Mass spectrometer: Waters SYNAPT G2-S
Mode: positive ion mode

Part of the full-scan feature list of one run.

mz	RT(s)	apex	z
195.121	369	4.7e2	-
297.791	369	4.6e2	-
136.076	369	4.1e2	-
211.144	370	6.6e2	-
332.133	370	5.9e2	-
271.080	370	5.5e2	-
287.069	370	5.1e2	-
297.730	370	4.4e2	-
592.297	371	2.0e3	1
702.264	371	8.9e2	-
271.083	371	4.1e2	-
360.150	373	2.2e3	-
325.112	373	2.2e3	1
346.221	373	2.0e3	1
289.091	373	1.4e3	-
343.121	373	8.5e2	-
273.109	373	8.3e2	-
180.086	373	7.7e2	-
141.066	373	7.3e2	-
315.167	373	5.9e2	-
198.097	373	5.5e2	-
246.079	373	4.8e2	-
228.069	373	4.7e2	-
307.101	373	4.6e2	-
707.219	373	4.6e2	-
253.070	373	4.6e2	-
260.125	373	4.5e2	-
684.194	373	4.1e2	-
130.097	374	1.4e3	-
109.028	374	8.4e2	-
286.176	374	7.2e2	-
230.114	374	6.8e2	-
360.202	374	4.7e2	-
311.077	374	4.6e2	-
288.073	374	4.2e2	-
298.092	375	2.0e3	-
367.149	375	2.0e3	1
252.054	375	1.9e3	1
122.060	375	1.1e3	-
273.180	375	9.4e2	-
296.133	375	6.6e2	-
310.175	375	6.4e2	-
380.154	375	5.5e2	1
203.103	375	5.4e2	-
269.122	375	5.3e2	-
126.022	375	5.0e2	-
276.155	375	4.8e2	-
347.095	376	7.1e2	-
222.160	376	5.4e2	-
508.274	376	5.4e2	-
142.086	377	9.9e2	-
302.086	377	5.3e2	-
243.145	378	6.7e2	-
338.087	379	2.0e3	1
258.097	379	1.1e3	-
254.102	379	6.4e2	-
162.055	379	5.9e2	-
138.055	379	5.8e2	-
335.162	379	4.2e2	-
295.165	380	1.5e3	-
176.092	380	7.3e2	1
428.191	380	4.7e2	-
185.127	380	4.3e2	-
212.092	381	9.5e2	-
219.047	381	8.1e2	-
132.065	381	5.2e2	-
219.134	381	4.7e2	-
251.139	382	1.3e3	-
231.145	382	1.1e3	-
182.081	382	1.0e3	-
247.165	382	8.9e2	-
351.103	382	4.9e2	-
182.093	382	4.5e2	-
535.088	383	1.7e3	-
191.048	383	1.6e3	-
362.100	383	1.3e3	1
178.950	383	1.2e3	-
287.069	383	1.1e3	-
172.061	383	1.0e3	-
259.075	383	9.1e2	-
239.052	383	8.7e2	-
242.158	383	6.6e2	-
196.097	383	6.5e2	-
230.114	383	6.2e2	-
100.076	383	5.9e2	-
323.159	383	4.6e2	-
289.139	383	4.2e2	-
200.103	384	2.1e3	-
201.123	384	1.0e3	-
189.033	384	9.6e2	-
225.124	384	4.8e2	-
344.090	384	4.5e2	-
454.144	384	4.4e2	-
158.081	385	2.1e3	-
224.128	385	1.3e3	-
154.050	385	9.7e2	-
175.119	385	8.4e2	-
158.093	385	5.1e2	-
199.119	385	5.0e2	-
341.170	386	1.3e3	-
157.097	386	1.3e3	-
120.081	386	1.2e3	-
116.070	386	1.1e3	-
289.176	386	1.1e3	-
113.071	386	5.5e2	-
115.086	386	5.4e2	-
278.103	386	5.4e2	-
152.034	389	1.8e3	-
319.095	389	7.4e2	-
283.128	389	7.2e2	-
305.161	389	6.6e2	-
367.073	389	6.4e2	1
345.092	390	2.2e3	1
171.065	390	2.0e3	-
166.053	390	1.7e3	-
347.097	390	1.5e3	-
547.103	390	1.2e3	-
531.129	390	1.0e3	-
383.048	390	6.5e2	-
192.032	390	5.8e2	-
188.035	390	4.2e2	-
149.026	391	2.0e3	1
281.113	392	9.7e2	-
409.073	392	6.4e2	-
235.107	392	5.9e2	-
341.045	392	5.0e2	-
393.100	392	4.4e2	-
238.071	393	9.0e2	-
610.322	393	6.5e2	-
174.076	393	5.6e2	-
343.161	393	5.3e2	-
227.101	393	4.3e2	-
293.080	393	4.2e2	-
275.069	394	2.0e3	-
453.143	394	1.9e3	-
497.132	394	1.7e3	1
244.129	394	1.6e3	-
519.115	394	1.2e3	-
491.098	394	1.0e3	-
291.146	394	8.6e2	-
227.090	394	7.9e2	-
128.107	394	6.0e2	-
236.058	394	4.5e2	-
173.092	395	1.5e3	-
147.076	395	7.6e2	-
254.068	395	6.1e2	-
291.162	395	4.9e2	-
117.055	395	4.4e2	-
245.114	396	4.1e2	-
170.080	397	6.5e2	-
472.180	397	5.2e2	-
311.121	397	4.5e2	-
211.107	397	4.4e2	-
422.101	398	1.4e3	1
395.094	398	9.8e2	1
475.125	398	9.7e2	-
213.123	398	9.4e2	-
334.337	398	5.9e2	-
454.145	398	5.5e2	-
162.055	398	5.3e2	-
187.108	399	2.1e3	1
379.120	399	1.9e3	-
333.111	399	7.8e2	-
254.101	399	7.6e2	-
338.171	399	6.6e2	-
323.182	399	5.5e2	-
166.051	399	4.7e2	-
247.074	399	4.4e2	-
282.148	399	4.4e2	-
302.182	400	1.4e3	1
128.070	400	1.0e3	-
332.095	400	8.2e2	-
141.102	400	6.7e2	-
175.144	400	5.3e2	-
147.044	400	4.6e2	-
242.084	400	4.2e2	-
443.201	400	4.1e2	-
292.102	401	1.0e3	1
256.081	401	9.0e2	-
330.190	401	8.3e2	-
332.207	402	7.2e2	-
184.027	402	6.1e2	-
232.094	402	5.1e2	-
318.164	402	5.0e2	-
459.198	402	4.2e2	-
110.071	403	1.1e3	-
133.061	403	9.6e2	-
175.082	403	8.8e2	-
191.102	403	8.2e2	-
132.011	403	7.6e2	-
253.151	403	7.0e2	-
138.022	403	5.8e2	-
416.155	403	4.7e2	-
346.113	403	4.3e2	-
413.191	403	4.2e2	-
247.129	405	1.5e3	1
239.139	405	5.1e2	-
487.162	405	5.0e2	-
132.101	405	4.7e2	-
134.096	405	4.4e2	-
